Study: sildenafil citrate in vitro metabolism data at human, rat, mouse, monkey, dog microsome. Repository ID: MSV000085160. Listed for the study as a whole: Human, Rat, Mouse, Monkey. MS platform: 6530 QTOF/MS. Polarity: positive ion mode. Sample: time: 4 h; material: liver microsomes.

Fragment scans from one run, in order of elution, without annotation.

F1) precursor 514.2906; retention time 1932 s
strong (>30%): 109.0678 175.1528 367.8349 395.0846
medium (5-30%): 117.0562 224.1541 311.9143 361.8498 375.0955 378.1960

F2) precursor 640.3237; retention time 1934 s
strong (>30%): 100.0478 110.0676 136.0580 157.0927 169.1259 191.0524
medium (5-30%): 123.0477 152.0481 249.0424 573.2604

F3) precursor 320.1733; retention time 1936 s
strong (>30%): 100.0521 184.9021
medium (5-30%): 107.0836 117.9326 128.9665 130.9614 140.9127 144.8811 177.1089 217.0533

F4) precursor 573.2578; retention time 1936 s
strong (>30%): 573.2568
medium (5-30%): 343.1404 457.2033 501.2279
weak (<5%): 181.0837 271.1178 295.1514 323.1633 345.1549 502.2408

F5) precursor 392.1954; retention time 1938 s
strong (>30%): 100.0474 101.0488 123.0437 155.0797 156.9330 184.0271 214.9227 228.9299 299.1797
medium (5-30%): 272.8537

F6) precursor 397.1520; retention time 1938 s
strong (>30%): 113.9043 191.9501 194.8806 207.8743 207.9489 211.0655 240.9596 255.8673 266.0537 325.1136

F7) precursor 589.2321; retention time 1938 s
strong (>30%): 120.0794 163.0342 181.0794 193.1286 241.0537 319.1369 327.0061 363.0764 391.8005 462.7817

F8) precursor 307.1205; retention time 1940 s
strong (>30%): 133.0682 147.0432 161.0589 174.0388 189.0548 202.0277 203.0271 217.0512
medium (5-30%): 103.0537 133.9961

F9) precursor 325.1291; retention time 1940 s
strong (>30%): 109.0623 127.0776 140.0307 150.9126 150.9523 202.9183 269.1357
medium (5-30%): 127.8694 130.0691 219.8961

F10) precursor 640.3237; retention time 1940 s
strong (>30%): 100.0462 133.0573 136.0613 211.0924 306.9990 314.8641 335.1464 429.0223 573.2489
medium (5-30%): 327.1820

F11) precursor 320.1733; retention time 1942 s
strong (>30%): 100.0484 108.0555 184.9000
medium (5-30%): 125.0537 140.9577 158.9510 172.9251 196.9729 202.9065 219.1581

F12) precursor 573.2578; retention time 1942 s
strong (>30%): 573.2530
medium (5-30%): 255.1082 343.1415 501.2344
weak (<5%): 123.0443 304.9209 344.1422 413.1753 485.2065 502.2256
